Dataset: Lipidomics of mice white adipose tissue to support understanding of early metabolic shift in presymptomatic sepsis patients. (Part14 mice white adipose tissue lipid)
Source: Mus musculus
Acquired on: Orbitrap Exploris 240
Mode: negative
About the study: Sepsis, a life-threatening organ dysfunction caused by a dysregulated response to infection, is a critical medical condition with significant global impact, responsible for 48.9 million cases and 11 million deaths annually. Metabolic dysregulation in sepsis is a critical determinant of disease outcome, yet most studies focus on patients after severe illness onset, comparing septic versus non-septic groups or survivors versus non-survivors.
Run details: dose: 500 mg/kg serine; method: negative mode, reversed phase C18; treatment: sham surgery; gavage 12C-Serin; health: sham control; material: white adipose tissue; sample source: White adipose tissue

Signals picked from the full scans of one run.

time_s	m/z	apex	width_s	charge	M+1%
184	421.226	6.1e5	5	1	20
184	384.161	4.6e5	7	1	28
184	594.395	4.3e5	4	1	40
184	446.161	4.1e5	4	1	27
184	374.132	3.4e5	5	1	27
184	255.233	3.2e5	4	-	-
184	436.132	3.2e5	4	1	24
184	239.949	3.1e5	7	-	-
184	225.897	3.0e5	7	-	-
184	417.207	3.0e5	4	1	23
184	352.854	2.9e5	3	-	-
184	467.190	2.5e5	6	1	23
184	217.866	2.5e5	9	-	-
184	505.051	2.1e5	4	1	43
184	277.184	2.1e5	5	-	-
184	490.199	1.8e5	4	-	-
184	450.184	1.7e5	3	-	-
184	656.395	1.7e5	4	-	-
184	460.212	1.5e5	3	1	40
184	231.931	1.4e5	7	-	-
184	631.077	1.2e5	6	-	-
184	299.026	1.1e5	5	-	-
184	431.032	1.1e5	5	-	-
184	712.372	1.1e5	5	1	65
184	517.277	1.1e5	5	-	-
184	611.393	1.1e5	3	-	-
184	563.088	1.1e5	3	-	-
184	241.946	1.0e5	7	-	-
184	322.887	9.9e4	9	-	-
184	486.115	9.9e4	5	-	-
184	319.889	9.4e4	4	-	-
184	703.476	8.1e4	5	1	48
184	424.107	7.9e4	3	-	-
184	440.155	3.5e5	4	1	21
184	476.085	3.3e5	5	1	21
184	215.868	3.2e5	9	-	-
184	229.920	2.3e5	7	-	-
184	642.107	2.3e5	4	-	-
184	644.105	1.7e5	4	-	-
184	636.337	1.5e5	3	1	48
184	627.442	1.4e5	3	1	51
184	610.390	1.4e5	3	-	-
184	389.212	1.3e5	3	-	-
184	677.425	1.3e5	4	-	-
184	576.119	1.2e5	5	-	-
184	512.166	1.2e5	9	-	-
184	646.366	1.2e5	3	-	-
184	414.079	1.1e5	5	-	-
184	223.886	1.1e5	5	-	-
184	227.894	1.0e5	7	-	-
184	430.097	9.5e4	5	-	-
184	713.095	9.1e4	4	-	-
184	427.858	7.6e4	7	-	-
185	420.068	5.7e5	5	1	21
185	221.889	2.9e5	6	-	-
185	239.903	1.4e5	32	-	-
185	514.147	7.8e4	3	-	-
186	219.892	2.5e5	7	-	-
186	231.917	1.5e5	7	-	-
186	209.834	8.8e4	10	-	-
186	242.898	7.7e4	4	-	-
187	725.122	5.7e5	3	1	55
187	207.837	2.9e5	10	-	-
187	205.840	2.6e5	10	-	-
187	755.076	1.5e5	3	-	-
187	257.819	1.1e5	9	-	-
188	744.047	5.6e5	3	1	61
188	219.845	4.5e5	10	-	-
188	736.016	3.7e5	3	1	42
188	734.018	3.1e5	3	1	58
188	221.842	2.9e5	10	-	-
188	493.242	2.3e5	10	1	28
188	299.002	1.5e5	3	-	-
188	502.137	1.5e5	9	-	-
188	261.892	1.3e5	2	-	-
188	341.049	1.2e5	3	-	-
188	255.822	1.0e5	5	-	-
188	492.108	9.3e4	9	-	-
188	486.159	4.1e5	3	-	-
188	480.170	2.3e5	3	-	-
188	545.272	1.0e5	7	-	-
189	745.118	3.7e5	4	1	76
189	655.068	2.5e5	3	1	49
190	541.257	2.2e5	6	1	32
190	717.105	1.7e5	5	1	48
190	762.425	1.7e5	3	-	-
190	638.198	1.6e5	5	-	-
190	860.460	1.6e5	6	-	-
190	768.156	1.5e5	5	-	-
190	789.444	1.5e5	3	-	-
190	291.200	5.2e5	4	1	17
190	632.181	5.1e5	5	1	32
190	381.174	5.1e5	5	1	37
190	772.453	4.5e5	4	1	54
190	700.168	3.9e5	5	1	30
190	445.275	3.3e5	6	1	26
190	807.576	2.7e5	4	-	-
190	248.900	2.7e5	6	-	-
190	457.297	2.7e5	6	1	24
190	378.918	2.6e5	8	-	-
